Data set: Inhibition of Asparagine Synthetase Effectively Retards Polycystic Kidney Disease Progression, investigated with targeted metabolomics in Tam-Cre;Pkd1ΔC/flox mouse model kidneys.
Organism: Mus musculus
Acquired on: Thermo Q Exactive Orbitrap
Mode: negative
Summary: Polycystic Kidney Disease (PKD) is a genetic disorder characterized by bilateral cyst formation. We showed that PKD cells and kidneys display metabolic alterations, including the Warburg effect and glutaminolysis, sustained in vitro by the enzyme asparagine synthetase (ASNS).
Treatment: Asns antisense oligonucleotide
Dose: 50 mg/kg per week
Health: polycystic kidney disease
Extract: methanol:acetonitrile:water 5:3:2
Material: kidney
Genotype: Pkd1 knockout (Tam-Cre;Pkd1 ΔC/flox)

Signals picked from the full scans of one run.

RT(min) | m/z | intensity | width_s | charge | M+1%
0.02 | 83.025 | 9.4e5 | 3 | - | -
0.06 | 83.025 | 9.2e5 | 4 | - | -
0.07 | 83.025 | 8.9e5 | 2 | - | -
0.12 | 83.025 | 9.1e5 | 3 | - | -
0.16 | 116.929 | 1.5e6 | 1 | - | -
0.17 | 83.025 | 9.4e5 | 3 | - | -
0.18 | 116.929 | 1.5e6 | 4 | - | -
0.24 | 116.929 | 1.5e6 | 3 | - | -
0.25 | 83.025 | 9.4e5 | 3 | - | -
0.28 | 83.025 | 7.9e5 | 1 | - | -
0.30 | 116.929 | 1.5e6 | 2 | - | -
0.32 | 116.929 | 1.5e6 | 1 | - | -
0.37 | 234.976 | 7.4e5 | 6 | - | -
0.40 | 116.929 | 1.5e6 | 4 | - | -
0.42 | 83.025 | 9.0e5 | 2 | - | -
0.44 | 234.976 | 9.1e5 | 5 | - | -
0.45 | 116.929 | 1.4e6 | 2 | - | -
0.47 | 116.929 | 1.4e6 | 1 | - | -
0.49 | 234.976 | 1.0e6 | 3 | - | -
0.52 | 234.976 | 1.1e6 | 4 | 1 | 6
0.54 | 83.025 | 1.0e6 | 10 | - | -
0.56 | 117.019 | 5.7e6 | 1 | - | -
0.56 | 606.074 | 4.2e6 | 2 | 1 | 19
0.56 | 565.048 | 3.1e6 | 2 | 1 | 16
0.56 | 302.534 | 2.7e6 | 2 | 2 | 20
0.56 | 129.019 | 1.3e6 | 4 | 1 | 7
0.56 | 305.069 | 1.0e7 | 2 | 2 | 23
0.56 | 611.145 | 4.5e6 | 2 | 1 | 22
0.56 | 173.009 | 3.7e6 | 3 | 1 | 7
0.56 | 306.961 | 2.4e6 | 2 | 1 | 8
0.56 | 96.960 | 1.9e6 | 2 | - | -
0.56 | 246.939 | 1.2e6 | 2 | 1 | 6
0.56 | 306.067 | 8.3e5 | 2 | 2 | 19
0.57 | 147.030 | 1.2e6 | 2 | - | -
0.57 | 202.950 | 7.3e5 | 2 | - | -
0.57 | 426.022 | 2.8e6 | 2 | 1 | 10
0.57 | 96.970 | 2.8e6 | 1 | - | -
0.58 | 132.030 | 5.5e6 | 1 | - | -
0.58 | 259.022 | 9.7e5 | 3 | 1 | 8
0.59 | 96.970 | 1.2e7 | 1 | - | -
0.59 | 305.045 | 3.3e6 | 2 | 1 | 10
0.60 | 191.020 | 3.0e7 | 2 | 1 | 7
0.60 | 133.014 | 8.6e6 | 4 | 1 | 4
0.60 | 89.024 | 6.8e6 | 1 | - | -
0.60 | 171.006 | 6.1e6 | 3 | 1 | 4
0.60 | 132.946 | 4.4e6 | 1 | - | -
0.60 | 147.030 | 1.8e6 | 2 | - | -
0.60 | 111.009 | 1.5e6 | 2 | - | -
0.60 | 445.053 | 1.4e6 | 2 | 1 | 11
0.60 | 425.081 | 7.6e5 | 2 | 1 | 19
0.60 | 229.012 | 7.0e5 | 3 | - | -
0.60 | 146.046 | 2.6e7 | 2 | 1 | 6
0.60 | 96.970 | 1.9e7 | 2 | - | -
0.60 | 132.030 | 1.0e7 | 2 | 1 | 5
0.60 | 193.035 | 4.0e6 | 1 | 1 | 6
0.60 | 78.959 | 2.6e6 | 3 | - | -
0.60 | 176.936 | 2.1e6 | 1 | - | -
0.60 | 324.094 | 1.5e6 | 2 | 1 | 13
0.60 | 244.023 | 1.2e6 | 2 | - | -
0.60 | 246.992 | 9.2e5 | 2 | 1 | 19
0.60 | 102.056 | 6.6e5 | 2 | - | -
0.61 | 175.025 | 6.0e7 | 1 | 1 | 7
0.61 | 195.051 | 4.1e7 | 2 | 1 | 7
0.61 | 286.060 | 7.0e6 | 2 | 1 | 9
0.61 | 135.030 | 5.5e6 | 2 | 1 | 5
0.61 | 165.040 | 4.7e6 | 2 | 1 | 6
0.61 | 128.035 | 4.1e6 | 1 | 1 | 8
0.61 | 323.029 | 3.8e6 | 2 | 1 | 10
0.61 | 124.991 | 2.7e6 | 1 | - | -
0.61 | 168.043 | 2.1e6 | 1 | - | -
0.61 | 245.043 | 2.0e6 | 2 | 1 | 6
0.61 | 134.943 | 1.6e6 | 1 | - | -
0.61 | 382.550 | 1.0e6 | 1 | - | -
0.61 | 560.140 | 9.6e5 | 2 | 1 | 24
0.61 | 110.985 | 8.4e5 | 2 | - | -
0.61 | 523.077 | 8.1e5 | 2 | 1 | 15
0.61 | 396.115 | 7.1e5 | 2 | - | -
0.61 | 165.837 | 6.6e5 | 2 | - | -
0.61 | 347.040 | 1.3e7 | 1 | 1 | 11
0.61 | 179.056 | 4.2e6 | 2 | - | -
0.61 | 230.997 | 4.2e6 | 1 | 1 | 8
0.61 | 362.051 | 4.1e6 | 1 | 1 | 13
0.61 | 136.892 | 3.1e6 | 2 | - | -
0.61 | 149.046 | 2.3e6 | 1 | 1 | 5
0.61 | 115.004 | 1.9e6 | 1 | 1 | 8
0.61 | 187.042 | 1.9e6 | 1 | - | -
0.61 | 308.099 | 1.8e6 | 2 | 1 | 13
0.61 | 161.046 | 1.7e6 | 2 | 1 | 9
0.61 | 80.917 | 1.4e6 | 2 | - | -
0.61 | 135.895 | 1.2e6 | 2 | - | -
0.61 | 445.017 | 1.0e6 | 1 | - | -
0.61 | 131.046 | 8.3e5 | 1 | - | -
0.61 | 226.996 | 7.9e5 | 1 | - | -
0.61 | 119.035 | 7.7e5 | 2 | - | -
0.61 | 164.840 | 7.7e5 | 2 | - | -
0.61 | 88.040 | 7.5e5 | 2 | - | -
0.61 | 242.991 | 6.8e5 | 2 | - | -
0.61 | 163.840 | 6.6e5 | 2 | - | -
0.61 | 177.040 | 6.6e5 | 2 | - | -
0.61 | 89.024 | 3.6e7 | 1 | 1 | 3
0.61 | 187.072 | 2.3e6 | 1 | - | -
0.61 | 258.992 | 1.7e6 | 1 | - | -
0.61 | 78.919 | 1.4e6 | 2 | - | -
0.61 | 173.057 | 1.3e6 | 2 | - | -
0.61 | 144.030 | 1.1e6 | 1 | - | -
0.61 | 163.061 | 9.7e5 | 2 | - | -
0.61 | 300.040 | 8.5e5 | 2 | - | -
0.61 | 87.009 | 7.4e5 | 2 | - | -
0.61 | 152.996 | 6.8e5 | 2 | - | -
0.62 | 306.077 | 7.0e7 | 1 | 1 | 11
0.62 | 134.895 | 1.0e7 | 3 | - | -
0.62 | 140.012 | 6.0e6 | 2 | - | -
0.62 | 218.035 | 3.1e6 | 2 | 1 | 7
0.62 | 261.007 | 2.8e6 | 1 | 1 | 9
0.62 | 664.118 | 2.1e6 | 1 | 1 | 22
0.62 | 189.040 | 2.0e6 | 1 | 1 | 10
0.62 | 338.066 | 1.6e6 | 1 | 1 | 10
0.62 | 404.053 | 1.4e6 | 2 | 1 | 11
0.62 | 489.143 | 1.1e6 | 1 | 1 | 11
0.62 | 304.061 | 9.6e5 | 1 | - | -
0.62 | 323.078 | 7.7e5 | 2 | - | -
0.62 | 307.074 | 6.6e5 | 1 | - | -
0.62 | 103.040 | 8.8e5 | 1 | - | -
0.62 | 288.120 | 7.2e5 | 1 | 1 | 16
0.63 | 254.982 | 4.8e6 | 1 | 1 | 7
0.63 | 136.892 | 3.1e6 | 2 | - | -
0.63 | 166.018 | 2.0e6 | 1 | - | -
0.63 | 228.064 | 9.4e5 | 2 | - | -
0.63 | 167.021 | 2.9e6 | 1 | - | -
0.64 | 96.970 | 2.9e6 | 1 | - | -
0.64 | 74.025 | 1.2e6 | 1 | - | -
0.65 | 346.056 | 2.8e7 | 1 | 1 | 12
0.65 | 214.049 | 1.1e7 | 2 | 1 | 7
0.65 | 215.033 | 6.1e6 | 2 | 1 | 7
0.65 | 104.035 | 1.7e6 | 1 | - | -
0.65 | 292.072 | 1.7e6 | 2 | 1 | 7
0.65 | 431.091 | 7.0e5 | 1 | - | -
0.65 | 179.056 | 1.9e7 | 2 | 1 | 7
0.65 | 239.077 | 1.7e7 | 2 | 1 | 8
0.65 | 225.062 | 6.3e6 | 2 | 1 | 8
0.65 | 471.070 | 4.9e6 | 1 | 1 | 12
0.65 | 603.159 | 2.0e6 | 1 | 1 | 25
0.65 | 331.128 | 1.1e6 | 2 | 1 | 15
0.65 | 728.174 | 1.1e6 | 1 | - | -
0.65 | 471.151 | 9.9e5 | 1 | 1 | 13
0.65 | 118.051 | 9.2e5 | 1 | 1 | 14
0.65 | 339.063 | 7.9e5 | 1 | - | -
0.65 | 254.088 | 7.4e5 | 1 | - | -
0.66 | 124.007 | 5.2e7 | 1 | 1 | 2
0.66 | 316.117 | 2.7e7 | 1 | 1 | 11
0.66 | 381.110 | 2.1e7 | 1 | 1 | 11
0.66 | 242.080 | 1.2e7 | 2 | 1 | 6
0.66 | 302.101 | 1.2e7 | 2 | 1 | 11
0.66 | 145.062 | 5.8e6 | 1 | 1 | 6
0.66 | 249.022 | 4.6e6 | 1 | 1 | 4
0.66 | 506.125 | 2.7e6 | 1 | 1 | 14
0.66 | 74.025 | 2.6e6 | 1 | - | -
0.66 | 638.213 | 2.2e6 | 1 | 1 | 23
0.66 | 631.140 | 1.7e6 | 1 | 1 | 15
0.66 | 402.165 | 1.5e6 | 1 | 1 | 14
0.66 | 763.228 | 1.4e6 | 1 | 1 | 29
0.66 | 345.143 | 1.2e6 | 1 | 1 | 15
0.66 | 573.220 | 1.1e6 | 1 | 1 | 21
0.66 | 165.019 | 9.2e5 | 1 | - | -
0.66 | 131.046 | 8.4e5 | 2 | - | -
0.66 | 559.204 | 8.2e5 | 1 | 1 | 19
0.66 | 268.104 | 7.8e5 | 2 | 1 | 13
0.66 | 662.102 | 7.1e6 | 1 | 1 | 21
0.66 | 118.051 | 3.4e6 | 1 | 1 | 4
0.66 | 273.008 | 1.7e6 | 2 | - | -
0.66 | 304.071 | 1.6e6 | 2 | 1 | 11
0.66 | 787.117 | 1.6e6 | 1 | 1 | 28
0.66 | 540.054 | 1.1e6 | 1 | 1 | 19
0.66 | 172.062 | 7.8e5 | 1 | - | -
0.66 | 375.154 | 7.6e5 | 1 | 1 | 11
0.66 | 466.124 | 6.6e5 | 2 | - | -
0.66 | 181.072 | 3.9e6 | 1 | 1 | 6
0.66 | 161.046 | 1.1e6 | 2 | 1 | 11
0.66 | 217.048 | 9.9e5 | 1 | - | -
0.66 | 298.114 | 9.3e5 | 1 | - | -
0.66 | 119.035 | 9.0e5 | 1 | - | -
0.66 | 83.025 | 8.4e5 | 4 | - | -
0.66 | 101.024 | 7.8e5 | 2 | - | -
0.66 | 71.014 | 7.4e5 | 2 | - | -
0.66 | 325.125 | 7.2e5 | 2 | 1 | 14
0.67 | 88.040 | 4.2e6 | 2 | 1 | 4
0.67 | 387.165 | 1.7e6 | 1 | 1 | 12
0.67 | 151.061 | 7.5e5 | 1 | - | -
0.67 | 245.012 | 2.0e6 | 1 | - | -
0.67 | 176.093 | 1.0e6 | 1 | - | -
0.67 | 215.104 | 7.5e5 | 1 | - | -
0.68 | 157.037 | 1.0e7 | 1 | 1 | 4
0.68 | 154.062 | 4.5e6 | 1 | 1 | 7
0.68 | 114.056 | 2.5e6 | 1 | - | -
0.68 | 225.099 | 8.2e5 | 1 | - | -
0.68 | 116.072 | 8.7e6 | 1 | - | -
0.68 | 218.103 | 5.8e6 | 1 | - | -
0.68 | 305.013 | 5.2e6 | 1 | - | -
0.68 | 182.046 | 2.9e6 | 1 | - | -
0.68 | 189.034 | 2.4e6 | 1 | - | -
0.68 | 187.098 | 1.7e6 | 1 | - | -
0.68 | 128.035 | 1.4e6 | 1 | - | -
0.68 | 113.989 | 9.0e5 | 1 | - | -
0.68 | 259.130 | 8.7e5 | 1 | - | -
0.68 | 188.093 | 7.2e5 | 1 | - | -
0.69 | 180.067 | 1.6e7 | 1 | - | -
0.69 | 212.002 | 1.5e7 | 1 | - | -
0.69 | 188.986 | 7.0e6 | 1 | - | -
0.69 | 178.051 | 6.3e6 | 1 | - | -
0.69 | 141.017 | 5.8e6 | 1 | - | -
0.69 | 243.062 | 5.4e6 | 1 | 1 | 14
0.69 | 173.009 | 5.2e6 | 1 | - | -
0.69 | 267.074 | 4.1e6 | 1 | - | -
0.69 | 178.067 | 3.5e6 | 1 | - | -
0.69 | 185.075 | 2.7e6 | 1 | - | -
0.69 | 199.997 | 2.3e6 | 1 | - | -
0.69 | 148.044 | 2.2e6 | 1 | - | -
0.69 | 172.991 | 2.2e6 | 1 | - | -
0.69 | 187.007 | 2.0e6 | 1 | - | -
0.69 | 151.026 | 2.0e6 | 1 | - | -
0.69 | 456.796 | 1.7e6 | 1 | - | -
0.69 | 458.794 | 1.7e6 | 1 | - | -
0.69 | 283.082 | 1.7e6 | 1 | - | -
0.69 | 333.008 | 1.5e6 | 1 | - | -
0.69 | 129.019 | 1.4e6 | 1 | - | -
0.69 | 135.031 | 1.3e6 | 1 | - | -
0.69 | 131.091 | 1.2e6 | 1 | - | -
0.69 | 142.999 | 1.2e6 | 1 | - | -
0.69 | 129.056 | 1.1e6 | 1 | - | -
0.69 | 111.009 | 9.3e5 | 1 | - | -
0.69 | 320.092 | 8.7e5 | 1 | - | -
0.69 | 158.082 | 8.5e5 | 1 | - | -
0.69 | 121.030 | 8.1e5 | 1 | - | -
0.69 | 112.052 | 7.9e5 | 1 | - | -
0.69 | 112.988 | 7.9e5 | 1 | - | -
0.69 | 111.020 | 7.2e5 | 1 | - | -
0.69 | 391.571 | 7.0e5 | 1 | - | -
0.69 | 310.151 | 6.9e5 | 1 | - | -
0.69 | 127.001 | 7.1e6 | 1 | - | -
0.69 | 164.072 | 6.0e6 | 1 | 1 | 2
0.69 | 212.090 | 4.3e6 | 1 | - | -
0.69 | 198.075 | 3.1e6 | 1 | - | -
0.69 | 205.035 | 1.2e6 | 1 | - | -
0.69 | 326.111 | 9.9e5 | 1 | - | -
0.69 | 294.094 | 8.2e5 | 1 | - | -
0.69 | 312.095 | 7.7e5 | 1 | - | -
0.70 | 223.020 | 7.2e6 | 1 | - | -
0.70 | 246.075 | 1.1e6 | 1 | 1 | 13
0.70 | 100.934 | 1.0e6 | 1 | - | -
0.70 | 130.944 | 9.5e5 | 2 | - | -
0.70 | 203.082 | 7.2e5 | 5 | - | -
0.70 | 142.020 | 2.5e6 | 2 | - | -
0.70 | 181.072 | 1.4e6 | 2 | - | -
0.70 | 358.995 | 1.2e6 | 3 | 1 | 10
0.70 | 276.992 | 1.1e6 | 5 | 1 | 8
0.70 | 206.010 | 8.7e5 | 2 | - | -
0.70 | 440.998 | 7.0e5 | 2 | 1 | 14
0.70 | 127.001 | 1.4e7 | 5 | - | -
0.70 | 305.023 | 1.4e7 | 6 | - | -
0.70 | 387.026 | 1.0e7 | 5 | 1 | 11
0.70 | 469.029 | 5.0e6 | 5 | 1 | 14
0.70 | 291.007 | 5.0e6 | 5 | 1 | 8
0.70 | 373.010 | 4.7e6 | 5 | 1 | 11
0.70 | 551.032 | 3.1e6 | 3 | 1 | 16
0.70 | 455.014 | 2.8e6 | 3 | 1 | 11
0.70 | 145.963 | 2.2e6 | 4 | - | -
0.70 | 537.017 | 1.9e6 | 3 | 1 | 15
0.70 | 633.035 | 1.7e6 | 2 | 1 | 15
0.70 | 619.020 | 1.2e6 | 2 | 1 | 16
0.70 | 715.038 | 9.2e5 | 2 | 1 | 17
0.70 | 701.023 | 8.3e5 | 2 | 1 | 17
0.70 | 427.019 | 6.8e5 | 5 | 1 | 13
0.70 | 145.098 | 6.7e5 | 2 | - | -
0.71 | 209.004 | 2.1e6 | 6 | 1 | 7
0.72 | 306.026 | 1.2e6 | 6 | - | -
0.72 | 716.997 | 7.0e5 | 3 | 1 | 17
0.72 | 223.020 | 8.1e6 | 2 | 1 | 7
0.72 | 552.991 | 1.4e6 | 5 | - | -
0.72 | 634.994 | 9.8e5 | 5 | - | -
0.72 | 731.012 | 8.0e5 | 5 | 1 | 24
0.73 | 145.963 | 2.4e6 | 2 | - | -
0.74 | 99.006 | 1.0e6 | 2 | - | -
0.75 | 227.101 | 9.9e5 | 5 | 1 | 12
0.75 | 173.104 | 7.5e5 | 8 | - | -
0.76 | 223.020 | 7.9e6 | 2 | - | -
0.76 | 404.958 | 6.6e5 | 5 | - | -
0.76 | 181.009 | 1.1e6 | 6 | 1 | 9
0.76 | 263.013 | 9.7e5 | 6 | - | -
0.76 | 486.962 | 7.8e5 | 5 | 1 | 14
0.77 | 141.017 | 5.9e7 | 1 | 1 | 5
0.77 | 145.963 | 2.4e6 | 16 | - | -
0.77 | 470.988 | 1.8e6 | 5 | 1 | 13
0.77 | 145.098 | 7.0e5 | 4 | 1 | 10
0.77 | 403.000 | 5.8e6 | 5 | 1 | 12
0.77 | 320.997 | 4.9e6 | 5 | 1 | 9
0.77 | 485.003 | 4.1e6 | 5 | 1 | 13
0.77 | 567.006 | 2.8e6 | 5 | 1 | 17
0.77 | 388.984 | 2.1e6 | 5 | - | -
0.77 | 500.977 | 1.8e6 | 4 | 1 | 12
0.77 | 582.980 | 1.7e6 | 4 | 1 | 15
0.77 | 649.009 | 1.5e6 | 5 | - | -
0.77 | 664.983 | 1.1e6 | 4 | 1 | 17
0.77 | 345.016 | 1.0e6 | 6 | 1 | 12
0.77 | 360.990 | 8.7e5 | 5 | - | -
0.77 | 442.993 | 8.6e5 | 4 | 1 | 11
0.77 | 568.965 | 8.6e5 | 4 | - | -
0.78 | 418.974 | 2.0e6 | 4 | - | -
0.78 | 306.981 | 1.6e6 | 5 | - | -
0.78 | 238.994 | 1.1e6 | 5 | 1 | 7
0.78 | 156.991 | 6.7e6 | 4 | 1 | 4
0.78 | 336.971 | 1.0e6 | 4 | 1 | 11
0.79 | 99.006 | 1.3e6 | 3 | - | -
0.79 | 142.975 | 1.3e6 | 5 | - | -
0.80 | 116.929 | 9.5e5 | 2 | - | -
0.80 | 234.976 | 7.3e5 | 2 | - | -
0.83 | 116.929 | 1.0e6 | 2 | - | -
0.85 | 234.976 | 7.9e5 | 3 | - | -
0.86 | 130.087 | 1.3e6 | 2 | - | -
0.87 | 180.067 | 1.6e6 | 2 | 1 | 10
0.88 | 116.929 | 1.2e6 | 3 | - | -
0.88 | 130.087 | 3.8e6 | 1 | 1 | 7
0.89 | 234.976 | 1.0e6 | 3 | - | -
0.89 | 141.017 | 9.1e5 | 2 | - | -
0.90 | 116.929 | 1.3e6 | 1 | - | -
0.90 | 83.025 | 8.6e5 | 2 | - | -
0.92 | 234.976 | 1.1e6 | 4 | - | -
0.93 | 116.929 | 1.3e6 | 2 | - | -
0.93 | 83.025 | 9.0e5 | 3 | - | -
0.99 | 116.929 | 1.4e6 | 3 | - | -
0.99 | 234.976 | 9.9e5 | 2 | - | -
1.03 | 141.017 | 7.1e5 | 2 | - | -
1.04 | 116.929 | 1.5e6 | 2 | - | -
1.07 | 234.976 | 1.1e6 | 17 | - | -
1.08 | 141.017 | 7.1e5 | 15 | - | -
1.08 | 116.929 | 1.5e6 | 2 | - | -
1.09 | 83.025 | 1.2e6 | 5 | - | -
1.15 | 145.963 | 2.0e6 | 8 | - | -
1.15 | 164.072 | 1.1e6 | 15 | 1 | 11
1.17 | 116.929 | 1.5e6 | 6 | - | -
1.18 | 145.963 | 2.0e6 | 2 | - | -
1.19 | 83.025 | 1.1e6 | 1 | - | -
1.20 | 83.025 | 1.0e6 | 1 | - | -
1.26 | 116.929 | 1.4e6 | 2 | - | -
1.28 | 116.929 | 1.4e6 | 1 | - | -
1.29 | 116.929 | 1.4e6 | 2 | - | -
1.30 | 145.963 | 2.0e6 | 15 | - | -
1.31 | 116.929 | 1.4e6 | 2 | - | -
1.31 | 234.976 | 9.4e5 | 6 | - | -
1.33 | 83.025 | 1.1e6 | 2 | - | -
1.34 | 116.929 | 1.4e6 | 1 | - | -
1.42 | 116.929 | 1.4e6 | 3 | - | -
1.46 | 83.025 | 9.2e5 | 3 | - | -
1.47 | 145.963 | 1.9e6 | 5 | - | -
1.50 | 83.025 | 9.5e5 | 4 | - | -
1.53 | 116.929 | 1.4e6 | 6 | - | -
1.53 | 234.976 | 8.1e5 | 4 | - | -
1.56 | 83.025 | 8.7e5 | 1 | - | -
1.56 | 83.025 | 9.0e5 | 4 | - | -
1.59 | 116.929 | 1.4e6 | 3 | - | -
1.62 | 83.025 | 8.3e5 | 3 | - | -
1.65 | 116.929 | 1.3e6 | 5 | - | -
1.66 | 234.976 | 8.2e5 | 5 | - | -
1.70 | 234.976 | 8.2e5 | 1 | - | -
1.70 | 141.017 | 8.5e5 | 4 | - | -
1.74 | 83.025 | 1.2e6 | 4 | 1 | 3
1.76 | 212.002 | 7.6e6 | 1 | 1 | 9
1.76 | 203.083 | 4.2e6 | 1 | 1 | 13
1.76 | 234.976 | 1.0e6 | 8 | - | -
1.76 | 235.974 | 9.4e5 | 62 | - | -
1.77 | 297.098 | 1.3e6 | 1 | - | -
1.78 | 178.067 | 1.2e6 | 2 | - | -
1.79 | 187.007 | 2.3e6 | 1 | 1 | 9
1.79 | 333.008 | 2.2e6 | 1 | 1 | 15
1.79 | 185.075 | 2.5e6 | 2 | 2 | 17
1.79 | 192.083 | 2.3e6 | 1 | 2 | 15
1.80 | 321.044 | 5.9e6 | 1 | 1 | 16
1.80 | 199.090 | 1.4e6 | 1 | 2 | 15
1.80 | 221.082 | 1.0e6 | 1 | 1 | 14
1.80 | 356.103 | 9.0e5 | 1 | 1 | 13
1.80 | 201.023 | 4.8e6 | 1 | 1 | 11
1.80 | 349.002 | 1.9e6 | 1 | 1 | 17
1.81 | 377.070 | 7.5e5 | 1 | 1 | 23
1.81 | 514.284 | 3.7e6 | 2 | 1 | 28
1.81 | 116.929 | 3.1e6 | 2 | - | -
1.81 | 241.072 | 1.4e6 | 1 | 2 | 26
1.81 | 171.103 | 8.4e5 | 4 | 1 | 11
1.82 | 248.080 | 8.1e6 | 1 | 2 | 26
1.82 | 497.167 | 9.8e5 | 1 | 1 | 25
1.82 | 329.191 | 6.6e5 | 1 | 1 | 13
1.83 | 255.088 | 1.1e6 | 1 | 2 | 23
1.83 | 502.838 | 1.1e6 | 1 | 1 | 10
1.84 | 228.161 | 9.7e5 | 2 | 1 | 16
1.85 | 299.044 | 2.0e6 | 4 | 1 | 5
1.85 | 339.003 | 1.3e6 | 4 | - | -
1.85 | 300.098 | 6.8e5 | 6 | 1 | 24
1.86 | 297.134 | 1.7e6 | 1 | 1 | 17
1.86 | 141.017 | 1.4e6 | 17 | 1 | 5
1.86 | 315.181 | 1.1e6 | 1 | 1 | 15
1.86 | 357.155 | 9.5e5 | 2 | 1 | 20
1.86 | 343.140 | 7.6e5 | 2 | 1 | 18
